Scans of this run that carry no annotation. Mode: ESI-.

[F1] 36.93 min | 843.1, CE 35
756.3 / 100%
760.6 / 6%
766.5 / 13%
773.0 / 14%
794.2 / 45%
796.5 / 31%
797.9 / 19%
819.9 / 46%

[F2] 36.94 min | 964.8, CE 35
907.0 / 38%
919.8 / 34%
932.4 / 90%
940.3 / 87%
946.7 / 100%

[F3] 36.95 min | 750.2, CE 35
643.1 / 22%
662.3 / 5%
678.0 / 14%
691.6 / 6%
706.0 / 5%
709.4 / 39%
727.2 / 100%
728.5 / 56%
731.8 / 36%
732.7 / 7%
737.4 / 24%
742.4 / 10%
750.4 / 35%

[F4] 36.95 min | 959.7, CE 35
781.2 / 71%
871.6 / 48%
876.0 / 68%
902.3 / 39%
923.3 / 78%
924.0 / 22%
936.9 / 57%
941.5 / 15%
942.5 / 16%
950.2 / 100%

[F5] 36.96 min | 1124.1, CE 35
937.9 / 23%
999.4 / 52%
1105.4 / 100%

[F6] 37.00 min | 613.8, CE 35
272.2 / 37%
462.2 / 22%
502.1 / 17%
542.9 / 33%
545.0 / 11%
552.3 / 16%
555.1 / 26%
556.7 / 11%
558.9 / 15%
567.3 / 100%
568.3 / 79%
572.3 / 17%
577.3 / 19%
581.8 / 10%
595.2 / 16%
595.9 / 21%
604.3 / 71%
605.0 / 47%

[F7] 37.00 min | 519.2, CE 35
381.1 / 31%
399.3 / 17%
423.6 / 57%
430.0 / 36%
445.0 / 18%
451.0 / 61%
458.8 / 44%
465.7 / 87%
473.1 / 16%
475.2 / 81%
488.8 / 20%
489.5 / 24%
492.1 / 44%
501.4 / 100%
502.3 / 34%

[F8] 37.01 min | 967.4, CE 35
807.1 / 91%
842.7 / 86%
870.8 / 14%
911.4 / 16%
958.2 / 73%
967.3 / 100%

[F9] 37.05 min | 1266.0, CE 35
1006.1 / 14%
1105.9 / 100%

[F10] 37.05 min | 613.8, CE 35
346.3 / 14%
460.0 / 18%
466.8 / 33%
518.3 / 19%
524.0 / 11%
526.8 / 43%
527.8 / 18%
540.7 / 9%
551.7 / 19%
554.9 / 61%
566.5 / 13%
567.1 / 39%
569.5 / 8%
576.7 / 100%
582.9 / 35%
585.8 / 22%
595.4 / 34%
605.3 / 15%

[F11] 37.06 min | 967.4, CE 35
806.1 / 21%
807.1 / 20%
921.5 / 49%
944.1 / 100%
957.4 / 14%
967.5 / 21%

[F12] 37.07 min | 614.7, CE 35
498.5 / 26%
519.1 / 20%
540.6 / 31%
552.1 / 62%
554.6 / 11%
568.4 / 17%
569.3 / 26%
571.2 / 34%
585.6 / 33%
597.6 / 21%
599.6 / 100%
604.5 / 83%
614.8 / 71%

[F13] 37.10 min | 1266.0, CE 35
1006.2 / 4%
1106.0 / 100%
1220.6 / 10%
1221.4 / 2%
1247.4 / 4%

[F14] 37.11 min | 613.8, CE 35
478.1 / 32%
523.5 / 7%
527.9 / 35%
528.8 / 16%
545.9 / 5%
548.3 / 10%
551.8 / 42%
567.6 / 100%
568.7 / 36%
594.9 / 17%
595.7 / 9%
613.5 / 21%

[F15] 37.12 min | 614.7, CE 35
316.0 / 19%
342.4 / 12%
432.5 / 6%
522.9 / 17%
526.0 / 7%
530.9 / 9%
546.7 / 7%
559.0 / 28%
568.9 / 48%
573.0 / 36%
578.1 / 22%
582.6 / 15%
591.0 / 16%
595.9 / 23%
605.0 / 100%
614.5 / 25%

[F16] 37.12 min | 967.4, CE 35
806.0 / 24%
807.2 / 100%
902.6 / 46%
912.6 / 19%
920.1 / 43%
920.8 / 73%
936.3 / 84%
939.7 / 33%
950.8 / 78%

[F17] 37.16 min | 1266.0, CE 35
519.0 / 5%
1006.1 / 43%
1105.9 / 100%
1167.3 / 7%
1265.9 / 3%

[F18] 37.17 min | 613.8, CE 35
483.3 / 35%
516.3 / 50%
530.1 / 22%
534.0 / 97%
552.9 / 29%
559.9 / 23%
561.3 / 98%
569.3 / 28%
570.3 / 12%
570.9 / 49%
572.8 / 11%
583.1 / 26%
585.4 / 13%
590.4 / 100%
596.3 / 76%
604.4 / 24%

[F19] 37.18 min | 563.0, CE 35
434.2 / 42%
449.4 / 20%
451.3 / 16%
453.9 / 7%
474.6 / 14%
489.2 / 5%
497.0 / 21%
505.1 / 28%
516.8 / 47%
517.5 / 41%
518.6 / 39%
523.8 / 22%
544.8 / 100%
546.0 / 49%
547.9 / 71%
553.5 / 37%

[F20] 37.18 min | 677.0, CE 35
349.3 / 5%
369.1 / 12%
544.8 / 24%
600.7 / 6%
613.9 / 25%
629.2 / 8%
630.9 / 36%
633.5 / 12%
645.2 / 9%
653.8 / 27%
658.9 / 100%
660.0 / 15%
677.0 / 9%

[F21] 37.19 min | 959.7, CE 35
869.5 / 37%
895.6 / 43%
924.1 / 76%
936.3 / 88%
951.1 / 100%

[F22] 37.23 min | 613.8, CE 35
199.0 / 21%
338.4 / 18%
384.4 / 39%
442.7 / 23%
479.8 / 18%
481.8 / 10%
500.3 / 22%
520.7 / 5%
531.9 / 28%
532.9 / 14%
541.6 / 8%
545.7 / 10%
548.3 / 41%
567.0 / 16%
567.7 / 45%
570.0 / 34%
577.9 / 9%
595.0 / 23%
596.8 / 24%
613.6 / 19%
614.2 / 100%

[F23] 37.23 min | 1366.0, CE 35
1202.4 / 100%
1206.2 / 91%

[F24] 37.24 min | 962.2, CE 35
650.0 / 12%
892.6 / 69%
914.7 / 65%
924.4 / 15%
944.1 / 31%
953.3 / 33%
962.4 / 100%

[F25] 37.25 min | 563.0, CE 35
357.2 / 20%
411.0 / 14%
412.9 / 20%
417.2 / 28%
427.8 / 24%
432.9 / 10%
439.6 / 16%
467.0 / 19%
477.1 / 7%
488.9 / 24%
500.7 / 8%
506.7 / 45%
516.8 / 36%
530.6 / 16%
540.1 / 62%
545.2 / 100%
548.1 / 10%
554.5 / 70%
562.9 / 20%

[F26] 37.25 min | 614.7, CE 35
297.1 / 9%
389.1 / 38%
468.9 / 20%
556.8 / 17%
568.9 / 17%
571.0 / 25%
575.4 / 40%
582.6 / 35%
586.4 / 7%
587.2 / 50%
591.1 / 14%
592.5 / 51%
595.0 / 18%
596.0 / 93%
596.8 / 100%
605.0 / 20%
606.2 / 52%

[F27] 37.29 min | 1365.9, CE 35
497.5 / 100%

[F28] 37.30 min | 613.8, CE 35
205.0 / 62%
226.2 / 33%
481.6 / 22%
485.1 / 18%
513.0 / 14%
521.9 / 19%
549.9 / 18%
557.1 / 13%
566.6 / 30%
567.8 / 100%
569.4 / 23%
571.4 / 81%
575.0 / 37%
576.2 / 33%
595.1 / 69%
596.0 / 56%
599.5 / 17%
604.0 / 59%
605.0 / 34%
606.9 / 21%
614.0 / 23%

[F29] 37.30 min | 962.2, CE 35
846.9 / 17%
869.4 / 18%
940.6 / 100%
941.9 / 10%
943.5 / 27%

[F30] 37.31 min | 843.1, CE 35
757.1 / 67%
783.5 / 96%
788.9 / 100%
796.9 / 35%
798.5 / 69%
814.5 / 39%
824.0 / 93%

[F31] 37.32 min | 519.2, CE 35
310.9 / 56%
383.1 / 17%
405.2 / 12%
439.5 / 50%
442.9 / 21%
445.7 / 10%
448.2 / 58%
455.8 / 53%
456.7 / 36%
472.9 / 85%
473.8 / 33%
474.8 / 100%
494.1 / 18%
496.3 / 29%
500.6 / 28%
501.4 / 65%
509.0 / 22%

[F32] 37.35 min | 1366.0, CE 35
1366.4 / 100%

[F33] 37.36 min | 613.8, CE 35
333.2 / 10%
482.0 / 25%
493.0 / 17%
497.8 / 25%
499.7 / 9%
522.5 / 17%
526.2 / 7%
531.6 / 18%
566.8 / 78%
568.1 / 17%
569.0 / 38%
570.3 / 14%
587.9 / 8%
590.9 / 100%
595.9 / 49%
604.4 / 49%

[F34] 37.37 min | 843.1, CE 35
481.2 / 66%
678.8 / 16%
715.8 / 27%
796.6 / 22%
812.2 / 78%
815.4 / 100%
816.2 / 65%
819.7 / 98%
821.7 / 44%
833.3 / 37%

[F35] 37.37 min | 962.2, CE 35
944.0 / 100%
962.5 / 49%

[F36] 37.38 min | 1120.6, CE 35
1071.4 / 60%
1114.3 / 100%

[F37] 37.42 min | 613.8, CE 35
255.1 / 32%
409.3 / 38%
467.4 / 19%
525.9 / 25%
546.1 / 10%
558.9 / 13%
566.8 / 31%
568.1 / 17%
570.4 / 10%
571.9 / 100%
587.0 / 25%
595.5 / 83%
597.1 / 46%
613.7 / 23%

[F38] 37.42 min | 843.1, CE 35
650.9 / 74%
757.0 / 28%
758.0 / 12%
784.5 / 45%
801.8 / 86%
804.9 / 100%
813.3 / 96%
823.8 / 64%
824.7 / 30%
829.6 / 49%

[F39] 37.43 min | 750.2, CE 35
703.7 / 100%
722.8 / 52%
731.8 / 53%

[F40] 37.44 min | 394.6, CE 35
257.9 / 15%
276.3 / 11%
278.2 / 8%
294.9 / 20%
307.0 / 64%
320.2 / 52%
322.1 / 24%
326.9 / 19%
334.9 / 58%
339.1 / 25%
340.1 / 38%
348.1 / 16%
349.1 / 51%
351.0 / 100%
358.2 / 43%
376.9 / 57%
380.1 / 17%
386.4 / 10%

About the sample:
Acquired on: LTQ-FT (Thermo Fisher Scientific)
This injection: a blank or control run
Dataset: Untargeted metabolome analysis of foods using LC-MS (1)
